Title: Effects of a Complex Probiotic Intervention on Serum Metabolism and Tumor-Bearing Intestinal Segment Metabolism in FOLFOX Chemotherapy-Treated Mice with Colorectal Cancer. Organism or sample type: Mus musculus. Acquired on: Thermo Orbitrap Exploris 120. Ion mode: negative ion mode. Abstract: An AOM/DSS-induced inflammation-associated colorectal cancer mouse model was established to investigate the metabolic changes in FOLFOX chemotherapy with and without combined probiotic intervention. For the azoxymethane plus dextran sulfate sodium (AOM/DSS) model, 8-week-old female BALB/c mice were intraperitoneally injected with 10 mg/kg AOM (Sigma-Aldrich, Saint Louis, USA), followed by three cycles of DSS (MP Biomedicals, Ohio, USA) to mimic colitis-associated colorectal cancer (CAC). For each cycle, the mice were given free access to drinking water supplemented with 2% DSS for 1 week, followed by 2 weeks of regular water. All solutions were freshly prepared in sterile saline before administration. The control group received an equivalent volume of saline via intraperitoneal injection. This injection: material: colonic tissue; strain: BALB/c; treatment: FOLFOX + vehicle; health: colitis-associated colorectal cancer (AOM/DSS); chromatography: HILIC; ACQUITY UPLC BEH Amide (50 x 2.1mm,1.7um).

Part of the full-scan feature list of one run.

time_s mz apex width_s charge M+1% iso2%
47 381.077 9.7e5 9 1 15 -
47 261.052 6.8e5 3 - - -
47 279.035 6.8e5 9 - - -
47 261.024 6.0e5 5 - - -
47 249.062 5.0e5 3 - - -
47 169.011 4.3e5 16 - - -
47 324.047 3.3e5 3 - - -
47 160.024 3.1e5 15 - - -
47 128.035 2.8e5 29 - - -
47 127.001 1.4e5 20 - - -
47 92.025 6.7e4 3 - - -
47 173.118 4.4e5 4 - - -
47 250.056 3.3e5 14 - - -
47 187.133 2.8e5 5 - - -
47 162.040 1.5e5 12 - - -
47 703.326 1.4e5 4 - - -
47 179.988 1.1e5 30 - - -
47 596.281 1.1e5 3 - - -
47 244.997 9.6e4 5 - - -
47 148.033 9.4e4 8 - - -
47 144.001 8.1e4 8 - - -
48 364.051 1.0e6 13 1 14 -
48 347.024 3.1e5 15 - - -
48 171.986 2.7e5 16 - - -
48 701.312 2.2e5 5 - - -
48 382.062 1.9e5 9 - - -
48 288.011 1.3e5 16 - - -
48 187.960 1.3e5 17 - - -
48 275.013 1.3e5 17 - - -
48 197.006 1.3e5 10 - - -
48 365.035 1.3e5 14 - - -
48 591.289 1.2e5 3 - - -
48 279.080 9.3e4 3 - - -
49 112.988 1.0e6 24 - - -
49 111.008 9.0e5 24 - - -
49 183.015 7.6e5 18 - - -
49 254.032 6.7e5 18 - - -
49 237.007 4.5e5 21 - - -
49 254.067 4.5e5 25 - - -
49 272.038 2.9e5 17 - - -
49 424.132 1.6e5 5 - - -
49 594.269 1.2e5 15 - - -
49 593.304 1.2e5 4 - - -
49 103.023 1.1e5 12 - - -
49 165.019 9.8e4 13 - - -
49 610.239 8.3e4 5 - - -
49 316.006 7.6e4 4 - - -
49 80.965 6.7e4 20 - - -
49 297.073 8.3e5 25 - - -
49 617.271 4.9e5 19 1 37 19
49 255.035 2.1e5 24 - - -
49 238.009 1.8e5 25 - - -
49 179.038 1.5e5 20 - - -
49 699.299 1.4e5 7 - - -
49 212.017 1.0e5 16 - - -
49 513.201 9.6e4 3 - - -
49 592.248 8.2e4 3 - - -
49 126.905 7.1e4 20 - - -
50 83.013 2.0e5 24 - - -
50 136.991 9.8e4 24 - - -
50 78.918 9.2e4 15 - - -
50 84.951 7.6e4 18 - - -
51 376.305 3.5e5 6 1 22 -
51 210.043 2.5e5 5 - - -
51 234.033 1.8e5 24 - - -
51 100.012 1.3e5 27 - - -
51 326.186 9.5e4 28 - - -
51 395.242 9.1e4 9 - - -
51 115.998 8.7e4 22 - - -
51 116.025 7.9e4 18 - - -
51 185.035 7.5e4 15 - - -
51 255.071 7.0e4 18 - - -
51 608.222 7.0e4 4 - - -
51 589.274 6.8e4 3 - - -
51 297.982 6.5e5 4 - - -
51 198.028 4.7e5 3 - - -
51 315.001 2.8e5 21 - - -
51 186.987 2.5e5 3 - - -
51 366.985 2.4e5 4 - - -
51 307.028 1.8e5 3 - - -
51 389.057 1.6e5 3 - - -
51 85.004 1.4e5 37 - - -
51 410.055 1.3e5 3 - - -
51 381.030 1.3e5 14 - - -
51 607.255 9.7e4 7 - - -
51 392.032 8.5e4 22 - - -
51 663.251 7.8e4 6 - - -
51 176.035 7.6e4 11 - - -
51 167.009 7.1e4 16 - - -
51 72.993 7.0e4 15 - - -
52 673.282 7.0e5 5 1 26 -
52 154.025 6.4e5 3 - - -
52 417.051 5.1e5 3 - - -
52 581.248 4.9e5 6 1 22 -
52 703.291 3.9e5 3 - - -
52 674.315 3.8e5 5 - - -
52 382.959 3.4e5 4 - - -
52 719.266 2.6e5 3 - - -
52 143.071 2.2e5 4 - - -
52 398.933 2.0e5 3 - - -
